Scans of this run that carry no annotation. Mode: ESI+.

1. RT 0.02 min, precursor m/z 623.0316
1) (540.0054 100%)
2) (623.0306 97%)
3) (477.9908 42%)
4) (558.0162 35%)
5) (475.9932 24%)
6) (455.9843 20%)
7) (393.9718 19%)
8) (415.9741 15%)
9) (413.9762 13%)
10) (541.0090 13%)

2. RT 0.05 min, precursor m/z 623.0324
1) (623.0337 100%)
2) (540.0061 95%)
3) (477.9893 40%)
4) (558.0171 33%)
5) (393.9711 24%)
6) (475.9922 23%)
7) (455.9845 18%)
8) (413.9782 13%)
9) (331.9505 13%)
10) (541.0081 12%)

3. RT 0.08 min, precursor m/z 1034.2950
1) (413.2660 100%)
2) (414.2666 43%)
3) (301.1381 11%)
4) (414.1982 5%)

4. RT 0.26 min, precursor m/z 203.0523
1) (125.0023 100%)
2) (126.0105 83%)
3) (158.1264 24%)
4) (144.0209 22%)
5) (99.0028 15%)
6) (141.0000 14%)
7) (128.0065 8%)
8) (127.0142 7%)
9) (97.9899 6%)
10) (159.1294 5%)

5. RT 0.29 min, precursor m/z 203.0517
1) (125.0025 100%)
2) (126.0125 98%)
3) (158.1282 20%)
4) (144.0223 18%)
5) (99.0024 16%)
6) (203.0538 14%)
7) (127.0170 11%)
8) (140.9988 11%)
9) (128.0085 7%)
10) (103.0414 7%)

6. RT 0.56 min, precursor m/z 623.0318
1) (540.0060 100%)
2) (623.0333 95%)
3) (477.9894 42%)
4) (558.0172 41%)
5) (475.9962 28%)
6) (393.9680 24%)
7) (455.9873 20%)
8) (415.9711 17%)
9) (413.9792 16%)
10) (541.0086 16%)

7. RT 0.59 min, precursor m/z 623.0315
1) (540.0057 100%)
2) (623.0315 98%)
3) (477.9878 37%)
4) (558.0171 36%)
5) (393.9703 23%)
6) (475.9926 21%)
7) (455.9878 20%)
8) (413.9740 15%)
9) (415.9706 14%)
10) (331.9527 14%)

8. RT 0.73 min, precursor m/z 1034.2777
1) (413.2622 100%)
2) (414.2709 25%)
3) (413.1773 10%)
4) (644.0225 6%)
5) (866.6639 5%)
6) (415.2334 5%)
7) (414.2152 4%)

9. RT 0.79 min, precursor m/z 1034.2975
1) (413.2599 100%)
2) (414.2733 34%)
3) (413.1777 10%)
4) (301.1460 7%)
5) (302.1411 7%)
6) (454.2912 5%)
7) (413.3166 5%)
8) (644.0237 5%)
9) (189.0193 4%)

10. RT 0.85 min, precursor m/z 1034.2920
1) (413.2651 100%)
2) (414.2710 37%)
3) (301.1414 14%)
4) (644.0171 7%)
5) (302.1402 6%)
6) (413.1624 6%)
7) (222.0447 5%)
8) (408.9620 4%)
9) (638.4424 4%)

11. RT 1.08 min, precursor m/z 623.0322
1) (540.0064 100%)
2) (623.0309 95%)
3) (477.9884 38%)
4) (558.0168 32%)
5) (393.9694 27%)
6) (475.9920 26%)
7) (455.9859 20%)
8) (413.9771 16%)
9) (331.9518 14%)
10) (415.9717 13%)

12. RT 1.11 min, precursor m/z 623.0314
1) (540.0059 100%)
2) (623.0322 87%)
3) (477.9885 43%)
4) (558.0178 34%)
5) (475.9923 23%)
6) (393.9683 23%)
7) (455.9893 20%)
8) (413.9773 19%)
9) (331.9544 15%)
10) (415.9723 14%)

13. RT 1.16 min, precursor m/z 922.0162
1) (922.0140 100%)
2) (259.0522 6%)
3) (301.0922 6%)
4) (789.9890 4%)
5) (636.2222 3%)
6) (677.9799 3%)
7) (610.4283 3%)

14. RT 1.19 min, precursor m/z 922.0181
1) (922.0136 100%)
2) (790.0023 3%)
3) (301.0906 3%)
4) (301.1488 3%)
5) (356.9685 3%)
6) (564.0263 3%)
7) (841.7866 3%)
8) (491.9221 2%)

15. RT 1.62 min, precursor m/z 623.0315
1) (540.0055 100%)
2) (623.0309 90%)
3) (477.9889 40%)
4) (558.0169 31%)
5) (393.9690 23%)
6) (475.9937 22%)
7) (455.9867 20%)
8) (415.9707 17%)
9) (413.9765 15%)
10) (541.0068 13%)

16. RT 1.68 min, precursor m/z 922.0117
1) (922.0191 100%)
2) (790.0275 3%)
3) (622.0356 2%)

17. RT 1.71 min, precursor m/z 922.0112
1) (922.0176 100%)
2) (789.9946 3%)
3) (466.6923 2%)
4) (534.9027 2%)
5) (710.5172 2%)

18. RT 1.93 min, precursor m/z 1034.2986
1) (413.2639 100%)
2) (414.2704 24%)
3) (301.1419 12%)
4) (415.2921 5%)
5) (643.9980 4%)
6) (301.1045 4%)

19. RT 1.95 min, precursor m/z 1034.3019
1) (413.2657 100%)
2) (414.2679 29%)
3) (301.1380 13%)
4) (413.1614 7%)
5) (644.0125 4%)
6) (189.0085 4%)

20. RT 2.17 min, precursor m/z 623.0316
1) (540.0059 100%)
2) (623.0322 90%)
3) (477.9905 43%)
4) (558.0168 31%)
5) (393.9721 22%)
6) (475.9949 21%)
7) (455.9877 18%)
8) (413.9764 14%)
9) (541.0109 13%)
10) (331.9547 12%)

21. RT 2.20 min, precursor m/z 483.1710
1) (307.1382 100%)
2) (308.1453 17%)
3) (277.0891 13%)
4) (292.1200 8%)
5) (275.1107 7%)
6) (308.1097 7%)
7) (276.0953 5%)
8) (292.0701 5%)
9) (123.0677 5%)

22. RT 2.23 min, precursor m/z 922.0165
1) (922.0131 100%)
2) (789.9819 7%)
3) (702.8398 3%)
4) (660.9437 3%)

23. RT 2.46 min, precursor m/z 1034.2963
1) (413.2637 100%)
2) (414.2674 46%)
3) (301.1471 10%)
4) (454.2949 8%)
5) (413.1791 7%)
6) (415.2332 6%)
7) (644.0111 5%)

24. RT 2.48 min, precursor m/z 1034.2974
1) (413.2681 100%)
2) (414.2667 26%)
3) (413.2201 13%)
4) (415.2670 8%)
5) (301.1447 8%)
6) (301.0757 7%)
7) (643.9953 4%)

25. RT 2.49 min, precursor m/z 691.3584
1) (301.0705 100%)
2) (413.2650 33%)
3) (414.2712 14%)
4) (302.0547 10%)
5) (303.0683 9%)
6) (301.1442 9%)
7) (622.0276 9%)
8) (301.0204 6%)
9) (189.0188 5%)
10) (300.9877 5%)

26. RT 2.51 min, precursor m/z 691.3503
1) (301.0706 100%)
2) (413.2622 43%)
3) (302.0724 12%)
4) (414.2643 10%)
5) (226.0259 10%)
6) (303.0704 5%)
7) (301.1413 4%)
8) (540.0154 4%)

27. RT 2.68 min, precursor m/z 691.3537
1) (301.0724 100%)
2) (413.2677 38%)
3) (302.0713 20%)
4) (303.0680 10%)
5) (301.1421 9%)
6) (414.2646 8%)
7) (189.0208 6%)
8) (300.9963 6%)
9) (413.2037 6%)

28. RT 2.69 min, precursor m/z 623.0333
1) (540.0057 100%)
2) (623.0326 91%)
3) (477.9900 43%)
4) (558.0163 38%)
5) (393.9702 27%)
6) (475.9948 25%)
7) (455.9876 20%)
8) (413.9776 18%)
9) (415.9721 16%)
10) (331.9526 16%)

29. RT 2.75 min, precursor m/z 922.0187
1) (922.0171 100%)
2) (301.0731 23%)
3) (303.0549 4%)
4) (304.1139 4%)
5) (302.0692 3%)
6) (301.1406 3%)
7) (565.9646 3%)
8) (163.0279 3%)
9) (596.4083 3%)
10) (778.1543 3%)

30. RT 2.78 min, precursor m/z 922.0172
1) (922.0147 100%)
2) (301.0673 13%)
3) (789.9639 4%)
4) (738.2314 3%)
5) (677.9813 3%)
6) (350.1490 3%)
7) (205.0395 3%)
8) (329.2722 3%)
9) (534.0385 3%)

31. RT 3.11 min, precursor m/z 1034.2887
1) (413.2678 100%)
2) (414.2660 26%)
3) (302.1493 12%)
4) (301.1406 12%)
5) (415.2711 6%)
6) (355.0517 5%)
7) (485.1233 4%)
8) (440.1648 4%)
9) (503.1777 4%)
10) (403.2199 4%)

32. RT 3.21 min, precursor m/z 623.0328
1) (540.0067 100%)
2) (623.0320 91%)
3) (477.9887 38%)
4) (558.0201 35%)
5) (475.9934 25%)
6) (393.9682 22%)
7) (455.9843 22%)
8) (413.9777 16%)
9) (331.9539 13%)
10) (415.9708 12%)

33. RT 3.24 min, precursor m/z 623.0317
1) (540.0060 100%)
2) (623.0323 98%)
3) (477.9893 38%)
4) (558.0217 32%)
5) (393.9708 23%)
6) (475.9934 22%)
7) (455.9883 20%)
8) (415.9717 18%)
9) (541.0121 16%)
10) (413.9753 14%)

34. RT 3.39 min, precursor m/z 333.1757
1) (273.1216 100%)
2) (291.1337 25%)
3) (245.1279 20%)
4) (274.1276 15%)
5) (162.0527 14%)
6) (227.0958 13%)
7) (227.1192 13%)
8) (291.0989 13%)
9) (244.0850 12%)
10) (229.0954 10%)

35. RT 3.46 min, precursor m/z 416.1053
1) (224.0594 100%)
2) (192.0339 66%)
3) (111.0185 56%)
4) (239.0219 48%)
5) (126.0108 47%)
6) (268.0493 45%)
7) (195.0336 45%)
8) (129.0291 32%)
9) (125.0040 30%)
10) (156.0222 29%)

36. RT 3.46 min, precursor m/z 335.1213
1) (229.0959 100%)
2) (271.1080 72%)
3) (162.0540 37%)
4) (188.0719 35%)
5) (230.0959 23%)
6) (202.0874 20%)
7) (257.0908 18%)
8) (273.1168 16%)
9) (216.0975 15%)
10) (243.1138 14%)

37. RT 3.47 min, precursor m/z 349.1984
1) (259.0836 100%)
2) (243.0845 77%)
3) (274.1046 46%)
4) (289.1317 22%)
5) (260.0756 18%)
6) (213.0841 14%)
7) (105.0739 14%)
8) (231.0920 14%)
9) (273.0976 12%)
10) (249.1603 12%)

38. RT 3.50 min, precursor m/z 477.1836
1) (227.1173 100%)
2) (255.1116 80%)
3) (269.1264 65%)
4) (297.1203 56%)
5) (287.1348 27%)
6) (256.1119 23%)
7) (253.1308 19%)
8) (315.1347 15%)
9) (240.0913 14%)
10) (228.1192 13%)

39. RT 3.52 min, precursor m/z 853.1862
1) (438.0877 100%)
2) (396.0446 25%)
3) (439.0901 16%)
4) (352.0521 12%)
5) (301.1304 12%)
6) (239.0580 11%)
7) (438.0259 11%)
8) (302.1074 10%)
9) (341.1149 7%)
10) (535.2623 7%)

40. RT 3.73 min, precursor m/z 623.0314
1) (540.0068 100%)
2) (623.0306 87%)
3) (477.9871 41%)
4) (558.0175 37%)
5) (455.9870 22%)
6) (475.9920 22%)
7) (393.9714 22%)
8) (415.9720 17%)
9) (541.0118 14%)
10) (413.9791 13%)

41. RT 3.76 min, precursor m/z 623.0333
1) (540.0058 100%)
2) (623.0349 94%)
3) (477.9900 41%)
4) (558.0223 39%)
5) (393.9706 25%)
6) (475.9934 25%)
7) (413.9765 21%)
8) (455.9832 20%)
9) (415.9683 16%)
10) (331.9536 14%)

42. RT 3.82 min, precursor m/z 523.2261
1) (255.1120 100%)
2) (283.1050 65%)
3) (241.0960 27%)
4) (301.1189 18%)
5) (256.1100 16%)
6) (331.2203 14%)
7) (445.1646 13%)
8) (284.1085 13%)
9) (283.0632 12%)
10) (349.2476 9%)

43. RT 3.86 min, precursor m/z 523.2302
1) (255.1131 100%)
2) (283.1039 39%)
3) (347.2203 39%)
4) (329.2124 25%)
5) (241.0948 20%)
6) (331.2263 20%)
7) (311.2006 14%)
8) (348.2259 14%)
9) (301.1192 12%)
10) (313.2095 12%)

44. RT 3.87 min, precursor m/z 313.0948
1) (125.0036 100%)
2) (224.0119 60%)
3) (126.0117 48%)
4) (140.9988 31%)
5) (156.0224 29%)
6) (144.0216 20%)
7) (225.0199 16%)
8) (211.0247 14%)
9) (127.0001 6%)
10) (226.0096 4%)

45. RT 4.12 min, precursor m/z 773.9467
1) (462.2655 100%)
2) (480.2761 42%)
3) (463.2693 31%)
4) (498.2870 29%)
5) (337.2516 17%)
6) (481.2802 13%)
7) (516.2979 11%)
8) (464.2664 10%)
9) (499.2910 9%)
10) (338.2554 4%)

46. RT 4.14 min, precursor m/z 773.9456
1) (462.2656 100%)
2) (480.2761 42%)
3) (463.2692 29%)
4) (498.2875 27%)
5) (337.2514 15%)
6) (481.2788 13%)
7) (516.2971 11%)
8) (464.2677 9%)
9) (499.2891 8%)
10) (338.2552 4%)

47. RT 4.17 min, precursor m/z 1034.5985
1) (462.2659 100%)
2) (480.2756 48%)
3) (498.2867 34%)
4) (463.2686 32%)
5) (481.2795 16%)
6) (516.2974 13%)
7) (337.2509 12%)
8) (499.2898 11%)
9) (464.2680 10%)
10) (1031.5930 8%)

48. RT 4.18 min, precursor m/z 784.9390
1) (538.2802 100%)
2) (462.2662 88%)
3) (480.2756 36%)
4) (539.2823 31%)
5) (463.2694 27%)
6) (520.2674 24%)
7) (498.2865 22%)
8) (337.2511 12%)
9) (502.2570 9%)
10) (481.2792 9%)

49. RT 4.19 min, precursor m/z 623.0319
1) (623.0318 100%)
2) (540.0060 98%)
3) (477.9891 35%)
4) (558.0170 35%)
5) (475.9923 22%)
6) (393.9703 21%)
7) (455.9857 20%)
8) (415.9726 15%)
9) (413.9775 14%)
10) (541.0084 12%)

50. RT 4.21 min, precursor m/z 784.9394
1) (538.2796 100%)
2) (462.2660 86%)
3) (480.2738 31%)
4) (539.2836 28%)
5) (463.2688 22%)
6) (520.2725 20%)
7) (498.2871 20%)
8) (337.2501 13%)
9) (481.2809 10%)
10) (502.2561 9%)

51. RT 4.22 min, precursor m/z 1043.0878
1) (538.2792 100%)
2) (498.2857 69%)
3) (462.2673 66%)
4) (480.2764 59%)
5) (1031.5973 52%)
6) (516.2981 51%)
7) (1032.5946 31%)
8) (539.2830 30%)
9) (499.2916 22%)
10) (481.2787 19%)

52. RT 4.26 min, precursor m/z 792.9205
1) (462.2646 100%)
2) (538.2796 36%)
3) (463.2695 29%)
4) (480.2760 29%)
5) (337.2506 22%)
6) (498.2874 19%)
7) (481.2795 11%)
8) (520.2703 11%)
9) (500.2107 11%)
10) (539.2819 10%)

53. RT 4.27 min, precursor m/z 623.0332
1) (540.0065 100%)
2) (623.0311 93%)
3) (477.9900 40%)
4) (558.0181 34%)
5) (393.9708 26%)
6) (475.9947 24%)
7) (455.9880 22%)
8) (415.9710 14%)
9) (413.9769 14%)
10) (541.0112 13%)

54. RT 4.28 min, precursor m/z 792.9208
1) (462.2640 100%)
2) (538.2803 39%)
3) (480.2795 34%)
4) (463.2663 32%)
5) (337.2542 20%)
6) (498.2906 18%)
7) (481.2715 12%)
8) (500.2125 12%)
9) (520.2634 10%)
10) (539.2806 9%)

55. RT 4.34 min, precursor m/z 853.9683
1) (462.2673 100%)
2) (480.2773 54%)
3) (464.2780 49%)
4) (498.2878 39%)
5) (463.2716 28%)
6) (337.2519 18%)
7) (465.2809 18%)
8) (516.2972 16%)
9) (482.2929 14%)
10) (481.2749 12%)

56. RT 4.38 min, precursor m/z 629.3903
1) (325.2506 100%)
2) (307.2398 46%)
3) (343.2660 27%)
4) (281.2296 23%)
5) (326.2534 20%)
6) (363.2997 17%)
7) (308.2440 15%)
8) (381.3148 14%)
9) (199.1456 11%)
10) (283.2431 10%)

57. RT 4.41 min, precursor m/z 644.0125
1) (554.2511 100%)
2) (379.3039 19%)
3) (555.2489 19%)
4) (433.3332 15%)
5) (415.3160 13%)
6) (644.0110 13%)
7) (337.2499 12%)
8) (556.2481 12%)
9) (469.2944 10%)
10) (145.0947 10%)

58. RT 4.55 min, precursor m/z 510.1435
1) (268.0606 100%)
2) (510.1421 90%)
3) (220.0909 69%)
4) (408.0390 59%)
5) (424.1046 59%)
6) (468.1041 59%)
7) (281.0312 56%)
8) (239.0811 32%)
9) (147.9948 31%)
10) (197.0344 29%)

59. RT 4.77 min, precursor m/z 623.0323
1) (540.0079 100%)
2) (623.0304 97%)
3) (477.9879 39%)
4) (558.0172 31%)
5) (475.9942 23%)
6) (455.9841 22%)
7) (444.3671 19%)
8) (393.9711 18%)
9) (413.9779 15%)
10) (415.9667 12%)

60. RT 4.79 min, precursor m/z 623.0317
1) (540.0059 100%)
2) (623.0311 81%)
3) (477.9883 42%)
4) (558.0160 29%)
5) (475.9933 22%)
6) (393.9668 19%)
7) (455.9879 15%)
8) (415.9722 13%)
9) (413.9783 12%)
10) (331.9524 11%)

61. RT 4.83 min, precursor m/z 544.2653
1) (544.2690 100%)
2) (524.2401 6%)
3) (197.0795 6%)
4) (300.0842 6%)
5) (147.1086 6%)
6) (242.0040 5%)
7) (156.0236 5%)
8) (269.1047 5%)
9) (317.0204 5%)
10) (251.1665 5%)

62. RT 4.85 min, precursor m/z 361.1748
1) (256.0981 100%)
2) (302.0997 33%)
3) (228.1026 29%)
4) (188.0727 19%)
5) (257.0984 18%)
6) (284.0934 14%)
7) (214.0752 13%)
8) (166.0497 10%)
9) (227.1151 9%)
10) (136.0755 9%)

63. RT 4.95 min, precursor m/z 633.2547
1) (299.1371 100%)
2) (413.2674 28%)
3) (300.1414 23%)
4) (633.2525 23%)
5) (301.1235 14%)
6) (255.1110 13%)
7) (286.1296 11%)
8) (427.1504 10%)
9) (271.1099 10%)
10) (429.1644 9%)

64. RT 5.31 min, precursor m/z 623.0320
1) (540.0065 100%)
2) (623.0299 81%)
3) (558.0184 37%)
4) (477.9861 35%)
5) (475.9941 25%)
6) (393.9713 22%)
7) (455.9857 18%)
8) (413.9761 16%)
9) (541.0079 13%)
10) (415.9754 12%)

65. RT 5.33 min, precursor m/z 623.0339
1) (540.0059 100%)
2) (623.0323 83%)
3) (477.9920 41%)
4) (558.0198 35%)
5) (455.9857 23%)
6) (475.9921 22%)
7) (393.9677 19%)
8) (413.9740 17%)
9) (415.9749 15%)
10) (541.0051 13%)

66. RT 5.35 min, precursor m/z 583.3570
1) (199.0194 100%)
2) (217.0310 41%)
3) (162.9975 20%)
4) (583.3578 20%)
5) (200.0237 15%)
6) (253.1996 10%)
7) (530.3343 10%)
8) (181.0049 8%)
9) (198.9741 8%)
10) (405.3032 6%)

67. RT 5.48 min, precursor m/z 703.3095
1) (142.9389 100%)
2) (199.0230 30%)
3) (583.3631 21%)
4) (605.3514 21%)
5) (644.0073 11%)
6) (584.3619 11%)
7) (583.3134 10%)
8) (606.3162 8%)
9) (144.9334 8%)
10) (357.1429 7%)

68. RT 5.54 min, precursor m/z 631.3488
1) (455.3095 100%)
2) (456.3196 38%)
3) (453.2967 23%)
4) (454.2961 10%)
5) (184.0748 8%)
6) (455.2056 6%)
7) (414.2601 5%)
8) (121.0587 5%)
9) (109.0975 5%)
10) (173.1326 5%)

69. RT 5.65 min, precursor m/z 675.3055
1) (299.1364 100%)
2) (675.2966 23%)
3) (301.1156 23%)
4) (184.0742 21%)
5) (469.2003 21%)
6) (300.1485 15%)
7) (429.1664 13%)
8) (327.1384 13%)
9) (190.0871 12%)
10) (317.1025 11%)

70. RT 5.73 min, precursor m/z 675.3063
1) (341.1848 100%)
2) (299.1388 65%)
3) (675.3042 31%)
4) (342.1903 30%)
5) (255.1086 23%)
6) (483.2456 22%)
7) (469.2076 18%)
8) (469.1681 17%)
9) (184.0727 15%)
10) (241.1394 15%)

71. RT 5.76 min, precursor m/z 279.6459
1) (184.0716 100%)
2) (216.9770 27%)
3) (228.9773 17%)
4) (104.1060 13%)
5) (203.0703 12%)
6) (190.9679 12%)
7) (149.0121 11%)
8) (125.0012 10%)
9) (240.1048 10%)
10) (198.9581 10%)

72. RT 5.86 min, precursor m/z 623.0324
1) (540.0080 100%)
2) (623.0327 78%)
3) (477.9885 34%)
4) (558.0185 32%)
5) (475.9893 25%)
6) (393.9701 24%)
7) (455.9866 21%)
8) (415.9719 17%)
9) (351.9583 15%)
10) (541.0096 14%)

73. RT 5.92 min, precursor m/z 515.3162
1) (459.2490 100%)
2) (104.1069 30%)
3) (146.9809 16%)
4) (313.2744 16%)
5) (462.2711 9%)
6) (460.2511 5%)
7) (337.2525 4%)

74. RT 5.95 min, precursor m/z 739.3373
1) (413.2655 100%)
2) (349.0589 61%)
3) (429.0376 54%)
4) (414.2699 24%)
5) (184.0741 23%)
6) (301.1398 20%)
7) (430.0432 16%)
8) (327.0744 15%)
9) (411.0304 11%)
10) (343.0261 8%)

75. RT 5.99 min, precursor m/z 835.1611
1) (509.0862 100%)
2) (509.5890 56%)
3) (518.0905 45%)
4) (364.0609 38%)
5) (518.5924 30%)
6) (373.0651 29%)
7) (510.0889 18%)
8) (529.5962 13%)
9) (355.0538 10%)
10) (530.1022 9%)

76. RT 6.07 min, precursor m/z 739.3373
1) (413.2631 100%)
2) (414.2704 22%)
3) (349.0576 16%)
4) (301.1394 16%)
5) (184.0687 10%)
6) (429.0374 6%)
7) (350.0666 4%)
8) (171.0047 4%)

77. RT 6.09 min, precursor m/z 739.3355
1) (413.2641 100%)
2) (414.2677 28%)
3) (301.1365 15%)
4) (184.0744 9%)
5) (349.0644 8%)
6) (189.0168 7%)
7) (415.2671 6%)
8) (414.2060 5%)

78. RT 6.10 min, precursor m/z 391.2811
1) (149.0233 100%)
2) (349.0562 35%)
3) (150.0279 19%)
4) (255.2128 12%)
5) (331.2165 9%)
6) (267.2070 8%)
7) (350.0654 8%)
8) (256.2059 7%)
9) (241.0964 6%)
10) (167.0310 6%)

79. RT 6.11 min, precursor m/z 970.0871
1) (349.0570 100%)
2) (644.0034 28%)
3) (350.0640 19%)
4) (184.0770 17%)
5) (645.0127 9%)
6) (104.1056 9%)
7) (367.0589 5%)
8) (135.0047 5%)
9) (349.0020 5%)
10) (368.0699 5%)

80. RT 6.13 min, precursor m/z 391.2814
1) (149.0239 100%)
2) (349.0577 27%)
3) (150.0249 11%)
4) (350.0548 6%)
5) (185.0846 6%)
6) (241.0990 6%)
7) (151.1090 4%)
8) (313.2181 4%)
9) (256.2202 4%)

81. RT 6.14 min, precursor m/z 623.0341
1) (540.0085 100%)
2) (623.0311 85%)
3) (477.9894 41%)
4) (558.0176 38%)
5) (393.9691 29%)
6) (475.9950 23%)
7) (455.9889 23%)
8) (415.9737 18%)
9) (413.9747 16%)
10) (541.0044 15%)

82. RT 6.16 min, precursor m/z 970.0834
1) (349.0619 100%)
2) (644.0026 22%)
3) (184.0692 20%)
4) (350.0647 11%)
5) (645.0224 6%)
6) (418.8569 6%)
7) (643.8986 5%)
8) (135.0080 5%)
9) (646.5037 5%)
10) (809.6863 5%)

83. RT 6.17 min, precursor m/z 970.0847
1) (349.0598 100%)
2) (644.0103 20%)
3) (184.0723 19%)
4) (350.0673 17%)
5) (367.0786 9%)

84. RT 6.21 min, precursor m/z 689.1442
1) (363.0755 100%)
2) (349.0598 62%)
3) (184.0703 24%)
4) (364.0812 21%)
5) (365.1397 10%)
6) (350.0597 8%)
7) (365.0891 6%)
8) (381.0856 6%)
9) (349.2099 5%)

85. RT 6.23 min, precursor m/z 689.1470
1) (363.0755 100%)
2) (349.0580 63%)
3) (184.0769 34%)
4) (364.0815 27%)
5) (365.1337 20%)
6) (350.0628 17%)
7) (367.0601 7%)
8) (366.1426 6%)
9) (365.0289 6%)
10) (390.0878 6%)

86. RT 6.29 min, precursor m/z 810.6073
1) (184.0719 100%)
2) (146.9829 37%)
3) (751.5316 7%)
4) (124.9912 6%)
5) (605.5593 6%)
6) (349.0598 6%)
7) (627.5405 6%)
8) (135.0028 6%)
9) (185.0648 6%)
10) (109.0991 5%)

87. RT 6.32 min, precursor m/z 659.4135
1) (483.3775 100%)
2) (484.3827 37%)
3) (184.0714 22%)
4) (659.4172 12%)
5) (217.0278 8%)
6) (465.3756 8%)
7) (485.3683 6%)
8) (199.0108 5%)
9) (385.1965 4%)

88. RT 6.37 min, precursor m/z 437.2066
1) (297.0604 100%)
2) (315.0733 46%)
3) (353.1245 44%)
4) (241.0019 35%)
5) (409.1839 32%)
6) (271.0858 30%)
7) (195.0098 21%)
8) (298.0696 20%)
9) (279.0564 19%)
10) (283.0849 16%)

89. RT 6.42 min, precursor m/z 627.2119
1) (301.1386 100%)
2) (349.0576 16%)
3) (302.1456 14%)
4) (350.0606 4%)

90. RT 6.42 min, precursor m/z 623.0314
1) (540.0071 100%)
2) (623.0352 82%)
3) (477.9902 34%)
4) (301.1389 27%)
5) (558.0142 26%)
6) (184.0720 26%)
7) (393.9698 20%)
8) (475.9912 19%)
9) (415.9700 19%)
10) (455.9840 18%)

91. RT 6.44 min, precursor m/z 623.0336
1) (540.0073 100%)
2) (623.0330 89%)
3) (477.9883 40%)
4) (558.0186 31%)
5) (393.9698 27%)
6) (184.0735 26%)
7) (475.9928 22%)
8) (455.9857 20%)
9) (301.1372 18%)
10) (331.9513 15%)

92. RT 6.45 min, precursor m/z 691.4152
1) (413.2617 100%)
2) (301.1378 86%)
3) (184.0716 30%)
4) (414.2700 24%)
5) (302.1444 16%)
6) (411.0912 11%)
7) (171.0071 5%)

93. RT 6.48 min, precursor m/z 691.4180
1) (413.2610 100%)
2) (301.1389 91%)
3) (184.0720 39%)
4) (414.2656 27%)
5) (302.1481 14%)
6) (411.0960 8%)
7) (189.0186 7%)
8) (414.2185 7%)
9) (415.2714 6%)
10) (170.9974 5%)

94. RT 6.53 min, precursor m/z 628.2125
1) (301.1362 100%)
2) (302.1404 24%)
3) (349.0612 14%)
4) (184.0747 8%)

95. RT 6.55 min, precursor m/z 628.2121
1) (301.1405 100%)
2) (302.1439 30%)
3) (184.0756 12%)
4) (349.0638 11%)
5) (349.2758 4%)

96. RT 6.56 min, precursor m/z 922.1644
1) (301.1377 100%)
2) (302.1449 27%)
3) (184.0729 24%)
4) (319.1494 6%)
5) (644.0005 6%)
6) (303.1456 4%)

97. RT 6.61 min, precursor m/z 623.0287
1) (623.0303 100%)
2) (540.0051 88%)
3) (558.0161 29%)
4) (477.9889 27%)
5) (393.9688 25%)
6) (475.9878 24%)
7) (449.2988 23%)
8) (455.9846 22%)
9) (541.0101 16%)
10) (413.9761 14%)

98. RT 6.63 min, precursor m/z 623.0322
1) (540.0065 100%)
2) (623.0318 81%)
3) (477.9884 32%)
4) (393.9699 30%)
5) (558.0186 25%)
6) (475.9949 19%)
7) (455.9880 17%)
8) (541.0079 16%)
9) (413.9791 16%)
10) (415.9696 14%)

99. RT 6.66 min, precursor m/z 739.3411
1) (184.0746 100%)
2) (413.2631 79%)
3) (414.2742 12%)
4) (185.0724 12%)
5) (189.0158 11%)
6) (301.1420 9%)
7) (302.1393 8%)
8) (349.0461 7%)
9) (330.9790 6%)
10) (349.0770 6%)

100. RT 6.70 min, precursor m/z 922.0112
1) (301.1417 100%)
2) (922.0153 35%)
3) (302.1441 19%)
4) (184.0722 16%)
5) (644.0096 12%)
6) (302.0898 5%)

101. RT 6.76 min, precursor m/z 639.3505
1) (463.3090 100%)
2) (184.0723 70%)
3) (639.3511 42%)
4) (217.0339 37%)
5) (445.3108 34%)
6) (199.0189 33%)
7) (464.3148 33%)
8) (446.3078 25%)
9) (465.3685 17%)
10) (465.3135 14%)

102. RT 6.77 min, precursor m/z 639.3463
1) (463.3166 100%)
2) (184.0736 52%)
3) (199.0204 31%)
4) (464.3179 26%)
5) (445.3121 24%)
6) (465.3622 19%)
7) (217.0302 11%)
8) (446.3075 10%)
9) (465.3222 10%)
10) (301.1382 8%)

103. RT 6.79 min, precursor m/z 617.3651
1) (540.0106 100%)
2) (271.1716 87%)
3) (477.9893 74%)
4) (184.0706 72%)
5) (558.0213 56%)
6) (259.1742 47%)
7) (257.1532 43%)
8) (213.1639 43%)
9) (393.9652 41%)
10) (301.1432 40%)

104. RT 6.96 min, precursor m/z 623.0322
1) (540.0054 100%)
2) (623.0321 98%)
3) (477.9910 47%)
4) (558.0148 35%)
5) (393.9697 26%)
6) (455.9864 25%)
7) (331.9532 21%)
8) (413.9753 21%)
9) (475.9971 19%)
10) (415.9728 13%)

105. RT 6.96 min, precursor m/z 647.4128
1) (471.3812 100%)
2) (184.0726 50%)
3) (472.3814 35%)
4) (199.0206 9%)
5) (185.0803 6%)
6) (471.2540 6%)
7) (217.0349 5%)
8) (184.0106 5%)
9) (181.0085 5%)

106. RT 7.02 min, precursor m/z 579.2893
1) (301.1372 100%)
2) (184.0737 43%)
3) (302.1359 16%)
4) (301.0875 11%)
5) (303.1568 8%)
6) (105.1131 8%)
7) (342.1561 7%)
8) (184.0363 5%)
9) (251.1328 5%)
10) (337.2235 5%)

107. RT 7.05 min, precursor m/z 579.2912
1) (301.1441 100%)
2) (184.0720 33%)
3) (302.1403 25%)
4) (301.0898 7%)
5) (299.1708 6%)
6) (280.0625 5%)
7) (301.0555 5%)
8) (181.0283 5%)

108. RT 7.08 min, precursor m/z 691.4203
1) (184.0730 100%)
2) (413.2625 28%)
3) (301.1336 26%)
4) (414.2685 8%)
5) (124.9987 5%)
6) (302.1327 5%)
7) (185.0752 5%)
8) (189.0176 4%)

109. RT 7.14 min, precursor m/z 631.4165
1) (301.1378 100%)
2) (184.0721 24%)
3) (302.1384 21%)
4) (453.2850 6%)
5) (453.3283 6%)
6) (353.2723 6%)
7) (629.3312 5%)
8) (629.3710 5%)

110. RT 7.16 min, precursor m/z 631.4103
1) (301.1372 100%)
2) (302.1389 32%)
3) (184.0714 31%)
4) (453.3275 9%)
5) (354.2657 7%)
6) (351.2296 6%)
7) (305.2386 5%)
8) (185.0739 5%)
9) (561.2657 5%)
10) (629.3718 5%)

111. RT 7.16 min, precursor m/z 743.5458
1) (413.2629 100%)
2) (184.0742 80%)
3) (414.2743 25%)
4) (301.1368 19%)
5) (414.2305 13%)
6) (415.2670 8%)
7) (184.0392 8%)
8) (200.9526 6%)
9) (185.0751 5%)
10) (189.0171 5%)

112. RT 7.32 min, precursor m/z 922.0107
1) (184.0725 100%)
2) (922.0165 33%)
3) (301.1424 24%)
4) (185.0706 12%)
5) (146.9841 10%)
6) (135.0012 8%)
7) (315.0031 5%)
8) (810.5876 5%)
9) (338.2542 4%)

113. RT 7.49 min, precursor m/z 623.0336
1) (623.0297 100%)
2) (540.0068 96%)
3) (477.9864 32%)
4) (558.0193 26%)
5) (184.0712 23%)
6) (455.9779 23%)
7) (475.9958 23%)
8) (541.0071 16%)
9) (393.9717 16%)
10) (415.9669 14%)

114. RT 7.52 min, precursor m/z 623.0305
1) (540.0059 100%)
2) (623.0311 85%)
3) (477.9903 35%)
4) (558.0156 29%)
5) (415.9692 21%)
6) (393.9703 20%)
7) (475.9924 19%)
8) (455.9843 19%)
9) (413.9770 16%)
10) (331.9491 12%)

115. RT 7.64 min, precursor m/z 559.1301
1) (559.1307 100%)
2) (184.0726 5%)
3) (225.0450 2%)
4) (226.0429 2%)
5) (485.0756 2%)
6) (168.0675 1%)

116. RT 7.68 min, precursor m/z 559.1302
1) (559.1267 100%)
2) (184.0727 13%)
3) (146.1021 7%)
4) (223.0367 5%)
5) (301.0688 5%)
6) (254.1464 5%)
7) (359.2083 4%)
8) (255.0517 4%)
9) (378.7855 4%)
10) (166.0999 4%)

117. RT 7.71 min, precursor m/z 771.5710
1) (184.0730 100%)
2) (413.2631 65%)
3) (414.2668 15%)
4) (301.1437 13%)
5) (414.2219 7%)
6) (226.9500 6%)
7) (185.0714 4%)

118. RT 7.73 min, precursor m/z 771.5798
1) (184.0728 100%)
2) (413.2641 60%)
3) (414.2700 14%)
4) (185.0773 10%)
5) (301.1397 6%)
6) (270.2408 4%)

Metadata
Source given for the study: animalia
Instrument: maXis
Preparation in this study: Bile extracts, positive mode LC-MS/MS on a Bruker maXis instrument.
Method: positive mode LC-MS/MS, maXis
Material: bile
Title: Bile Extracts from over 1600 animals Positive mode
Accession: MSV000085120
